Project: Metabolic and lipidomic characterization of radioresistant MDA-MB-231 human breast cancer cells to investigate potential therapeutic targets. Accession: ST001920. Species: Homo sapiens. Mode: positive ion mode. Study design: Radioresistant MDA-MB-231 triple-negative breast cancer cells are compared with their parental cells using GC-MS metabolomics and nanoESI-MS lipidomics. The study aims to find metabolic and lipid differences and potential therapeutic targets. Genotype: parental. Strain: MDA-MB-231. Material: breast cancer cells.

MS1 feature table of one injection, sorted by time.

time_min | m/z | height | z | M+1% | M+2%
0.64 | 798.8 | 1.5e4 | - | - | -
0.64 | 735.4 | 1.4e4 | - | - | -
0.64 | 895.9 | 2.5e4 | - | - | -
0.64 | 624.8 | 2.4e4 | - | - | -
0.64 | 790.1 | 2.0e4 | - | - | -
0.64 | 799.6 | 2.0e4 | - | - | -
0.64 | 1037.1 | 1.5e4 | - | - | -
0.64 | 1015.5 | 1.5e4 | - | - | -
0.64 | 1039.8 | 1.4e4 | - | - | -
0.64 | 595.5 | 3.1e4 | - | - | -
0.64 | 817.3 | 2.5e4 | - | - | -
0.64 | 612.3 | 2.4e4 | - | - | -
0.65 | 608.2 | 2.4e4 | - | - | -
0.65 | 796.6 | 2.0e4 | - | - | -
0.65 | 598.4 | 1.7e4 | - | - | -
0.65 | 670.9 | 1.7e4 | - | - | -
0.65 | 824.4 | 1.6e4 | - | - | -
0.65 | 671.2 | 1.5e4 | - | - | -
0.65 | 1037.9 | 1.5e4 | - | - | -
0.65 | 1056.1 | 1.7e4 | 1 | 67 | -
0.65 | 675.9 | 1.4e4 | - | - | -
0.65 | 704.6 | 2.3e4 | - | - | -
0.65 | 1036.3 | 2.1e4 | 1 | 69 | -
0.65 | 747.5 | 1.5e4 | - | - | -
0.65 | 783.3 | 2.1e4 | - | - | -
0.65 | 1168.3 | 1.8e4 | - | - | -
0.65 | 835.5 | 1.8e4 | - | - | -
0.65 | 1058.2 | 1.6e4 | - | - | -
0.65 | 1015.2 | 1.5e4 | - | - | -
0.65 | 800.1 | 2.9e4 | - | - | -
0.65 | 804.9 | 2.4e4 | - | - | -
0.65 | 632.9 | 2.1e4 | - | - | -
0.65 | 590.9 | 1.8e4 | - | - | -
0.65 | 897.0 | 1.6e4 | - | - | -
0.66 | 772.6 | 2.5e4 | 1 | 50 | -
0.66 | 626.9 | 2.0e4 | - | - | -
0.66 | 986.5 | 2.0e4 | - | - | -
0.66 | 509.0 | 1.5e4 | - | - | -
0.66 | 734.6 | 2.8e4 | - | - | -
0.66 | 598.9 | 2.1e4 | - | - | -
0.66 | 627.9 | 1.6e4 | - | - | -
0.66 | 831.4 | 1.6e4 | - | - | -
0.66 | 631.0 | 1.5e4 | - | - | -
0.66 | 776.5 | 1.4e4 | - | - | -
0.66 | 784.5 | 3.0e4 | - | - | -
0.66 | 1169.3 | 2.2e4 | - | - | -
0.66 | 790.1 | 2.2e4 | - | - | -
0.66 | 576.1 | 2.1e4 | - | - | -
0.66 | 623.8 | 1.8e4 | - | - | -
0.66 | 816.1 | 1.8e4 | - | - | -
0.66 | 831.0 | 1.6e4 | - | - | -
0.66 | 843.0 | 1.5e4 | - | - | -
0.66 | 688.0 | 1.4e4 | - | - | -
0.66 | 592.2 | 2.1e4 | - | - | -
0.66 | 748.5 | 2.1e4 | - | - | -
0.66 | 721.2 | 2.1e4 | - | - | -
0.66 | 565.0 | 1.8e4 | - | - | -
0.66 | 640.5 | 1.8e4 | 1 | 59 | -
0.66 | 809.5 | 1.7e4 | - | - | -
0.66 | 610.1 | 2.8e4 | - | - | -
0.66 | 895.5 | 2.5e4 | - | - | -
0.66 | 593.2 | 2.4e4 | - | - | -
0.66 | 812.5 | 1.8e4 | - | - | -
0.66 | 537.2 | 1.7e4 | - | - | -
0.66 | 838.5 | 1.5e4 | - | - | -
0.67 | 817.0 | 2.7e4 | - | - | -
0.67 | 805.1 | 2.3e4 | 1 | 75 | -
0.67 | 640.9 | 1.6e4 | - | - | -
0.67 | 656.9 | 1.4e4 | - | - | -
0.67 | 810.6 | 2.6e4 | 1 | 58 | -
0.67 | 1014.8 | 1.8e4 | - | - | -
0.67 | 1044.0 | 1.8e4 | 1 | 75 | -
0.67 | 825.1 | 1.7e4 | - | - | -
0.67 | 642.8 | 1.6e4 | - | - | -
0.67 | 791.5 | 1.6e4 | - | - | -
0.67 | 1055.2 | 1.5e4 | 1 | 60 | -
0.67 | 793.3 | 1.4e4 | - | - | -
0.67 | 615.0 | 2.5e4 | - | - | -
0.67 | 817.0 | 2.5e4 | - | - | -
0.67 | 703.5 | 2.0e4 | - | - | -
0.67 | 822.6 | 2.0e4 | - | - | -
0.67 | 794.5 | 1.8e4 | - | - | -
0.67 | 768.4 | 2.7e4 | - | - | -
0.67 | 718.5 | 2.5e4 | - | - | -
0.67 | 985.3 | 2.0e4 | - | - | -
0.67 | 719.6 | 1.8e4 | - | - | -
0.67 | 1037.0 | 1.8e4 | - | - | -
0.67 | 642.1 | 1.7e4 | - | - | -
0.67 | 623.0 | 1.5e4 | - | - | -
0.67 | 627.4 | 1.5e4 | - | - | -
0.67 | 648.8 | 1.4e4 | - | - | -
0.67 | 577.0 | 2.4e4 | - | - | -
0.67 | 1039.7 | 1.5e4 | - | - | -
0.67 | 480.6 | 1.5e4 | - | - | -
0.68 | 592.4 | 2.3e4 | - | - | -
0.68 | 684.1 | 2.1e4 | - | - | -
0.68 | 1036.7 | 1.9e4 | - | - | -
0.68 | 775.2 | 1.6e4 | 1 | 74 | -
0.68 | 806.0 | 1.6e4 | - | - | -
0.68 | 601.0 | 1.4e4 | - | - | -
0.68 | 643.1 | 1.9e4 | - | - | -
0.68 | 783.0 | 1.7e4 | - | - | -
0.68 | 744.4 | 1.7e4 | - | - | -
0.68 | 783.9 | 1.7e4 | - | - | -
0.68 | 812.8 | 1.6e4 | - | - | -
0.68 | 633.2 | 1.6e4 | - | - | -
0.68 | 687.0 | 1.5e4 | - | - | -
0.68 | 1168.4 | 1.5e4 | - | - | -
0.68 | 1087.2 | 1.4e4 | - | - | -
0.68 | 1055.1 | 1.4e4 | - | - | -
0.68 | 579.2 | 2.6e4 | - | - | -
0.68 | 608.3 | 2.1e4 | - | - | -
0.68 | 523.0 | 1.9e4 | - | - | -
0.68 | 1007.3 | 1.6e4 | - | - | -
0.68 | 632.7 | 1.6e4 | - | - | -
0.68 | 775.7 | 1.4e4 | - | - | -
0.68 | 580.7 | 1.7e4 | - | - | -
0.68 | 1032.1 | 1.6e4 | - | - | -
0.68 | 754.5 | 1.4e4 | - | - | -
0.68 | 706.6 | 2.0e4 | - | - | -
0.68 | 703.2 | 1.5e4 | - | - | -
0.68 | 797.6 | 1.5e4 | - | - | -
0.69 | 628.8 | 1.5e4 | - | - | -
0.69 | 594.2 | 2.5e4 | - | - | -
0.69 | 585.4 | 1.9e4 | - | - | -
0.69 | 826.2 | 1.8e4 | 1 | 60 | -
0.69 | 1105.2 | 1.7e4 | - | - | -
0.69 | 824.5 | 2.0e4 | - | - | -
0.69 | 830.6 | 1.9e4 | - | - | -
0.69 | 796.0 | 1.8e4 | - | - | -
0.69 | 1033.6 | 1.7e4 | - | - | -
0.69 | 606.4 | 1.6e4 | - | - | -
0.69 | 1009.1 | 2.8e4 | - | - | -
0.69 | 943.6 | 1.6e4 | 1 | 76 | -
0.69 | 706.1 | 1.5e4 | - | - | -
0.69 | 746.7 | 2.7e4 | 1 | 62 | -
0.69 | 702.9 | 1.6e4 | - | - | -
0.70 | 625.0 | 2.1e4 | - | - | -
0.70 | 593.5 | 2.1e4 | - | - | -
0.70 | 792.4 | 2.0e4 | - | - | -
0.70 | 718.5 | 2.0e4 | 1 | 64 | -
0.70 | 780.6 | 1.7e4 | 1 | 58 | -
0.70 | 623.1 | 1.6e4 | - | - | -
0.70 | 1038.0 | 1.5e4 | - | - | -
0.70 | 1041.4 | 1.5e4 | - | - | -
0.70 | 627.1 | 2.6e4 | - | - | -
0.70 | 576.6 | 2.5e4 | - | - | -
0.70 | 704.3 | 2.4e4 | - | - | -
0.70 | 641.2 | 2.2e4 | - | - | -
0.70 | 596.3 | 2.1e4 | 1 | 55 | -
0.70 | 598.8 | 1.9e4 | - | - | -
0.70 | 986.8 | 1.9e4 | 1 | 50 | -
0.70 | 757.7 | 1.6e4 | - | - | -
0.70 | 775.1 | 2.5e4 | - | - | -
0.70 | 823.0 | 2.1e4 | - | - | -
0.70 | 704.0 | 1.7e4 | - | - | -
0.70 | 684.3 | 1.6e4 | - | - | -
0.70 | 1032.8 | 1.4e4 | - | - | -
0.70 | 1057.5 | 1.8e4 | - | - | -
0.70 | 509.0 | 1.8e4 | - | - | -
0.71 | 704.5 | 2.1e4 | - | - | -
0.71 | 612.5 | 1.8e4 | - | - | -
0.71 | 756.4 | 1.5e4 | - | - | -
0.71 | 537.2 | 1.5e4 | - | - | -
0.71 | 1035.8 | 1.4e4 | - | - | -
0.71 | 592.8 | 2.9e4 | - | - | -
0.71 | 798.7 | 1.9e4 | - | - | -
0.71 | 504.6 | 1.8e4 | - | - | -
0.71 | 630.9 | 1.7e4 | - | - | -
0.71 | 591.0 | 1.4e4 | - | - | -
0.71 | 782.6 | 3.1e4 | 1 | 59 | -
0.71 | 821.7 | 2.0e4 | - | - | -
0.71 | 1014.1 | 1.9e4 | - | - | -
0.71 | 1035.1 | 1.7e4 | - | - | -
0.71 | 814.3 | 1.7e4 | - | - | -
0.71 | 1088.0 | 1.6e4 | - | - | -
0.71 | 617.1 | 1.6e4 | - | - | -
0.71 | 1058.6 | 1.6e4 | - | - | -
0.71 | 612.8 | 2.4e4 | - | - | -
0.71 | 532.2 | 2.2e4 | - | - | -
0.71 | 629.0 | 2.1e4 | - | - | -
0.71 | 774.7 | 2.1e4 | - | - | -
0.71 | 793.6 | 1.8e4 | - | - | -
0.71 | 522.4 | 1.8e4 | - | - | -
0.71 | 776.3 | 1.8e4 | - | - | -
0.71 | 808.6 | 2.5e4 | - | - | -
0.71 | 985.4 | 2.2e4 | 1 | 71 | -
0.71 | 706.4 | 2.2e4 | 1 | 62 | -
0.71 | 824.1 | 2.2e4 | - | - | -
0.71 | 796.5 | 2.0e4 | - | - | -
0.71 | 822.6 | 1.9e4 | - | - | -
0.71 | 564.6 | 1.8e4 | - | - | -
0.71 | 815.9 | 1.7e4 | - | - | -
0.71 | 776.4 | 1.6e4 | - | - | -
0.72 | 721.6 | 1.8e4 | - | - | -
0.72 | 800.1 | 3.0e4 | - | - | -
0.72 | 805.2 | 2.3e4 | - | - | -
0.72 | 596.8 | 2.0e4 | - | - | -
0.72 | 613.2 | 1.9e4 | - | - | -
0.72 | 624.4 | 1.6e4 | - | - | -
0.72 | 763.1 | 1.5e4 | - | - | -
0.72 | 747.5 | 2.2e4 | - | - | -
0.72 | 596.0 | 2.2e4 | - | - | -
0.72 | 576.3 | 2.1e4 | - | - | -
0.72 | 623.2 | 1.9e4 | - | - | -
0.72 | 683.8 | 1.8e4 | - | - | -
0.72 | 848.5 | 1.8e4 | - | - | -
0.72 | 575.7 | 1.6e4 | - | - | -
0.72 | 1036.3 | 1.9e4 | - | - | -
0.72 | 825.1 | 1.7e4 | 1 | 76 | -
0.72 | 591.0 | 1.7e4 | - | - | -
0.72 | 686.9 | 1.6e4 | - | - | -
0.72 | 1071.0 | 1.5e4 | - | - | -
0.72 | 1068.9 | 1.5e4 | - | - | -
0.72 | 626.8 | 2.4e4 | - | - | -
0.72 | 639.3 | 1.9e4 | - | - | -
0.72 | 813.4 | 1.9e4 | - | - | -
0.72 | 616.8 | 1.7e4 | - | - | -
0.72 | 537.0 | 1.7e4 | - | - | -
0.72 | 688.1 | 1.4e4 | - | - | -
0.73 | 816.8 | 2.6e4 | - | - | -
0.73 | 686.1 | 1.8e4 | - | - | -
0.73 | 809.1 | 1.8e4 | - | - | -
0.73 | 1169.2 | 1.7e4 | - | - | -
0.73 | 718.7 | 1.6e4 | - | - | -
0.73 | 795.2 | 1.6e4 | - | - | -
0.73 | 633.1 | 1.6e4 | - | - | -
0.73 | 668.2 | 1.5e4 | - | - | -
0.73 | 504.7 | 1.5e4 | - | - | -
0.73 | 585.1 | 2.6e4 | 1 | 44 | -
0.73 | 608.1 | 2.2e4 | - | - | -
0.73 | 835.9 | 1.6e4 | - | - | -
0.73 | 733.2 | 2.2e4 | - | - | -
0.73 | 585.1 | 2.1e4 | - | - | -
0.73 | 720.0 | 1.6e4 | - | - | -
0.73 | 772.4 | 1.5e4 | - | - | -
0.73 | 609.7 | 2.7e4 | - | - | -
0.73 | 1008.8 | 2.0e4 | - | - | -
0.73 | 532.2 | 1.7e4 | - | - | -
0.73 | 626.0 | 1.7e4 | - | - | -
0.73 | 1168.4 | 1.7e4 | - | - | -
0.73 | 480.5 | 1.5e4 | - | - | -
0.73 | 1168.9 | 1.5e4 | - | - | -
0.73 | 895.2 | 2.2e4 | 1 | 71 | -
0.73 | 821.1 | 2.1e4 | - | - | -
0.73 | 815.4 | 2.1e4 | - | - | -
0.73 | 810.4 | 1.8e4 | - | - | -
0.74 | 734.5 | 3.0e4 | - | - | -
0.74 | 759.7 | 2.9e4 | - | - | -
0.74 | 614.9 | 2.0e4 | - | - | -
0.74 | 783.6 | 1.9e4 | - | - | -
0.74 | 606.9 | 1.8e4 | - | - | -
0.74 | 1036.5 | 1.7e4 | - | - | -
0.74 | 1054.0 | 1.5e4 | 1 | 86 | -
0.74 | 772.6 | 2.0e4 | - | - | -
0.74 | 703.0 | 1.9e4 | - | - | -
0.74 | 811.7 | 1.9e4 | - | - | -
0.74 | 1071.3 | 1.6e4 | - | - | -
0.74 | 678.2 | 1.6e4 | - | - | -
0.74 | 782.2 | 1.5e4 | - | - | -
0.74 | 677.3 | 1.5e4 | - | - | -
0.74 | 730.6 | 1.5e4 | - | - | -
0.74 | 832.4 | 2.1e4 | - | - | -
0.74 | 522.8 | 1.7e4 | - | - | -
0.74 | 719.5 | 1.6e4 | - | - | -
0.74 | 806.6 | 1.6e4 | - | - | -
0.74 | 584.7 | 1.5e4 | - | - | -
0.74 | 628.2 | 1.5e4 | - | - | -
0.74 | 835.0 | 2.5e4 | - | - | -
0.74 | 790.5 | 2.2e4 | 1 | 58 | -
0.74 | 1015.1 | 1.7e4 | - | - | -
0.74 | 629.1 | 1.4e4 | - | - | -
0.74 | 536.3 | 1.4e4 | - | - | -
0.74 | 576.7 | 3.1e4 | - | - | -
0.74 | 775.4 | 2.2e4 | - | - | -
0.74 | 721.4 | 2.2e4 | - | - | -
0.74 | 896.0 | 2.0e4 | - | - | -
0.74 | 1090.2 | 1.7e4 | - | - | -
0.74 | 707.8 | 1.5e4 | - | - | -
0.74 | 641.3 | 1.5e4 | - | - | -
0.75 | 784.3 | 2.4e4 | - | - | -
0.75 | 625.0 | 2.3e4 | - | - | -
0.75 | 718.5 | 2.3e4 | - | - | -
0.75 | 985.5 | 2.1e4 | - | - | -
0.75 | 577.4 | 1.8e4 | - | - | -
0.75 | 1035.7 | 1.8e4 | - | - | -
0.75 | 622.7 | 1.7e4 | - | - | -
0.75 | 744.6 | 1.6e4 | - | - | -
0.75 | 607.3 | 1.6e4 | - | - | -
0.75 | 1069.4 | 1.5e4 | - | - | -
0.75 | 578.2 | 2.7e4 | - | - | -
0.75 | 762.7 | 2.5e4 | - | - | -
0.75 | 768.6 | 2.3e4 | - | - | -
0.75 | 592.2 | 2.1e4 | - | - | -
0.75 | 795.5 | 1.8e4 | - | - | -
0.75 | 598.8 | 1.7e4 | - | - | -
0.75 | 806.4 | 1.7e4 | - | - | -
0.75 | 797.5 | 1.5e4 | - | - | -
0.75 | 809.6 | 3.0e4 | 1 | 65 | -
0.75 | 823.2 | 2.2e4 | - | - | -
0.75 | 642.9 | 1.8e4 | - | - | -
0.75 | 1015.4 | 1.7e4 | - | - | -
0.75 | 606.6 | 1.7e4 | - | - | -
0.75 | 806.4 | 1.5e4 | - | - | -
0.75 | 944.1 | 1.4e4 | - | - | -
0.75 | 590.4 | 1.4e4 | - | - | -
0.75 | 593.9 | 2.5e4 | - | - | -
0.75 | 593.2 | 2.4e4 | - | - | -
0.75 | 685.1 | 1.8e4 | - | - | -
0.75 | 1169.4 | 1.6e4 | - | - | -
0.75 | 719.8 | 1.4e4 | - | - | -
0.75 | 718.1 | 1.4e4 | - | - | -
0.75 | 817.5 | 2.8e4 | - | - | -
0.75 | 612.0 | 2.3e4 | - | - | -
0.75 | 798.9 | 2.1e4 | - | - | -
0.75 | 537.1 | 2.0e4 | - | - | -
0.75 | 642.2 | 1.8e4 | - | - | -
0.75 | 836.4 | 1.7e4 | - | - | -
0.75 | 521.9 | 1.5e4 | - | - | -
0.75 | 703.9 | 1.5e4 | - | - | -
0.76 | 808.6 | 2.2e4 | 1 | 81 | -
0.76 | 794.4 | 1.8e4 | - | - | -
0.76 | 824.9 | 1.7e4 | - | - | -
0.76 | 1036.9 | 1.6e4 | - | - | -
0.76 | 960.0 | 1.4e4 | - | - | -
0.76 | 832.9 | 2.9e4 | - | - | -
0.76 | 1036.9 | 1.9e4 | - | - | -
0.76 | 986.3 | 1.8e4 | - | - | -
0.76 | 825.3 | 1.5e4 | - | - | -
0.76 | 642.6 | 1.5e4 | - | - | -
0.76 | 1041.5 | 1.5e4 | - | - | -
0.76 | 612.8 | 2.1e4 | - | - | -
0.76 | 774.8 | 2.0e4 | - | - | -
0.76 | 830.7 | 1.6e4 | - | - | -
0.76 | 835.4 | 1.5e4 | - | - | -
0.76 | 814.6 | 2.2e4 | - | - | -
0.76 | 821.4 | 2.0e4 | - | - | -
0.76 | 808.4 | 1.7e4 | - | - | -
0.76 | 704.8 | 1.5e4 | 1 | 65 | -
0.76 | 591.7 | 1.5e4 | - | - | -
0.76 | 820.9 | 2.3e4 | - | - | -
0.76 | 598.4 | 1.6e4 | - | - | -
0.76 | 689.0 | 1.6e4 | - | - | -
0.76 | 896.7 | 1.6e4 | - | - | -
0.76 | 1039.6 | 1.6e4 | - | - | -
0.77 | 790.3 | 2.1e4 | 1 | 72 | -
0.77 | 763.4 | 1.8e4 | - | - | -
0.77 | 1073.2 | 1.6e4 | - | - | -
0.77 | 733.9 | 2.6e4 | - | - | -
0.77 | 564.4 | 2.1e4 | - | - | -
0.77 | 615.0 | 2.0e4 | - | - | -
0.77 | 575.9 | 1.7e4 | - | - | -
0.77 | 633.2 | 1.5e4 | - | - | -
0.77 | 986.6 | 1.5e4 | - | - | -
0.77 | 550.8 | 1.5e4 | - | - | -
0.77 | 985.9 | 1.4e4 | - | - | -
0.77 | 564.2 | 2.5e4 | - | - | -
0.77 | 896.4 | 1.9e4 | 1 | 51 | -
0.77 | 773.3 | 1.9e4 | - | - | -
0.77 | 561.1 | 1.8e4 | - | - | -
0.77 | 670.5 | 1.7e4 | - | - | -
0.77 | 565.1 | 1.7e4 | - | - | -
0.77 | 846.1 | 1.6e4 | - | - | -
0.77 | 608.4 | 2.6e4 | - | - | -
0.77 | 805.4 | 2.2e4 | - | - | -
0.77 | 1127.1 | 1.9e4 | - | - | -
0.77 | 598.9 | 1.8e4 | - | - | -
0.77 | 616.0 | 1.6e4 | - | - | -
0.77 | 600.4 | 1.5e4 | - | - | -
0.78 | 685.1 | 1.6e4 | - | - | -
0.78 | 687.5 | 1.4e4 | - | - | -
0.78 | 733.6 | 3.0e4 | - | - | -
0.78 | 611.3 | 2.9e4 | - | - | -
0.78 | 576.8 | 2.4e4 | - | - | -
0.78 | 508.6 | 2.1e4 | - | - | -
0.78 | 835.9 | 1.6e4 | - | - | -
0.78 | 782.5 | 3.0e4 | - | - | -
0.78 | 734.6 | 2.7e4 | 1 | 51 | -
0.78 | 624.9 | 2.2e4 | - | - | -
0.78 | 815.6 | 1.7e4 | - | - | -
0.78 | 793.3 | 1.5e4 | - | - | -
0.78 | 808.0 | 1.4e4 | - | - | -
0.78 | 608.6 | 2.5e4 | - | - | -
0.78 | 810.5 | 2.2e4 | - | - | -
0.78 | 608.0 | 2.0e4 | - | - | -
0.78 | 622.9 | 1.6e4 | - | - | -
0.78 | 749.3 | 1.5e4 | - | - | -
0.78 | 721.4 | 2.1e4 | - | - | -
0.78 | 747.0 | 1.9e4 | - | - | -
0.78 | 692.6 | 1.7e4 | - | - | -
0.78 | 1027.4 | 1.5e4 | - | - | -
0.79 | 640.1 | 1.6e4 | - | - | -
0.79 | 809.8 | 1.5e4 | - | - | -
0.79 | 1054.0 | 1.5e4 | 1 | 75 | -
0.79 | 626.8 | 2.6e4 | 1 | 64 | -
0.79 | 895.4 | 2.4e4 | - | - | -
0.79 | 817.6 | 2.3e4 | - | - | -
0.79 | 562.7 | 1.9e4 | - | - | -
0.79 | 641.1 | 1.7e4 | - | - | -
0.79 | 537.2 | 1.7e4 | - | - | -
